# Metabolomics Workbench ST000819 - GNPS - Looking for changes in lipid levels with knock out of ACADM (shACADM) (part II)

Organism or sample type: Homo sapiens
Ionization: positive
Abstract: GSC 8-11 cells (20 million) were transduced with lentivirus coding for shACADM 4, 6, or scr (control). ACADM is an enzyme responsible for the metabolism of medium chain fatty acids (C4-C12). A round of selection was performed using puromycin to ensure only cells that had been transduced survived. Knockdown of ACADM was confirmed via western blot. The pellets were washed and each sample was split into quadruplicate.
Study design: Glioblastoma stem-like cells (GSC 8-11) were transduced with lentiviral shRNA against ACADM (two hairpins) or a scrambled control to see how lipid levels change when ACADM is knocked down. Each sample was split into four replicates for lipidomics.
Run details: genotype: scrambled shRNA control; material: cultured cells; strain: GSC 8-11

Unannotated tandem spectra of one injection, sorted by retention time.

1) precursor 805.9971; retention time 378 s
184.0727 : 0.18
185.0752 : 0.03
746.5668 : 0.07
747.5665 : 1.00
759.5700 : 0.04
784.5800 : 0.05
785.5836 : 0.09

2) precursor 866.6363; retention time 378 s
184.0733 : 0.09
589.5541 : 0.03
605.5448 : 0.05
606.5491 : 0.27
681.5711 : 0.33
808.5818 : 1.00

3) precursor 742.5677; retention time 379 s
184.0726 : 0.14
313.2714 : 0.03
314.2758 : 0.05
599.5012 : 0.10
600.5059 : 0.13
601.5085 : 1.00

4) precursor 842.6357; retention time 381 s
184.0728 : 0.10
655.5612 : 0.04
656.5674 : 0.06
657.5701 : 0.34
784.5809 : 1.00

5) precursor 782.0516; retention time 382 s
184.0767 : 1.00
185.0763 : 0.09
565.5482 : 0.33
597.4838 : 0.05
598.4726 : 0.11
722.4625 : 0.40
760.5676 : 0.92
761.5822 : 0.24
764.5686 : 0.45
779.5887 : 0.30
782.0446 : 0.21

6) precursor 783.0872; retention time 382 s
124.9989 : 0.04
184.0728 : 1.00
185.0775 : 0.04
598.5020 : 0.04
747.4946 : 0.07
748.4838 : 0.05
758.5654 : 0.16
759.5637 : 0.12
780.5449 : 0.24
781.5450 : 0.05
781.5754 : 0.11

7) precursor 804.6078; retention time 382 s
102.0563 : 0.03
184.0728 : 0.15
520.3024 : 0.05
521.3019 : 0.06
587.5399 : 0.03
588.5413 : 0.17
605.5461 : 0.02
663.5348 : 0.03
746.5669 : 0.55
787.5638 : 0.22
804.6077 : 1.00

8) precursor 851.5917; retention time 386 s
102.0552 : 0.09
184.0733 : 0.23
222.0122 : 0.03
352.3218 : 0.10
385.2735 : 0.05
524.3264 : 0.03
566.2838 : 0.18
635.5380 : 0.44
652.5282 : 0.04
655.5583 : 0.05
734.5663 : 0.91
735.5659 : 0.04
736.5765 : 0.10
792.5806 : 0.07
793.5904 : 1.00
834.5601 : 0.55
851.5839 : 0.73

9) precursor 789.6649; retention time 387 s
184.0730 : 0.19
603.5320 : 0.04
604.5344 : 0.37
605.5496 : 0.11
731.6015 : 1.00

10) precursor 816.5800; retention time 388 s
184.0729 : 0.06
631.5628 : 0.56
675.5333 : 0.35
756.5466 : 0.03
758.5696 : 0.03
816.5706 : 1.00

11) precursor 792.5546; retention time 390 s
184.0730 : 0.32
605.5475 : 0.04
606.5531 : 0.05
607.5565 : 0.27
651.5318 : 0.92
734.5667 : 1.00

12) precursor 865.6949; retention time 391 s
184.0735 : 0.12
679.5612 : 0.07
680.5665 : 0.86
734.5652 : 1.00
783.5700 : 0.06
865.6932 : 0.86
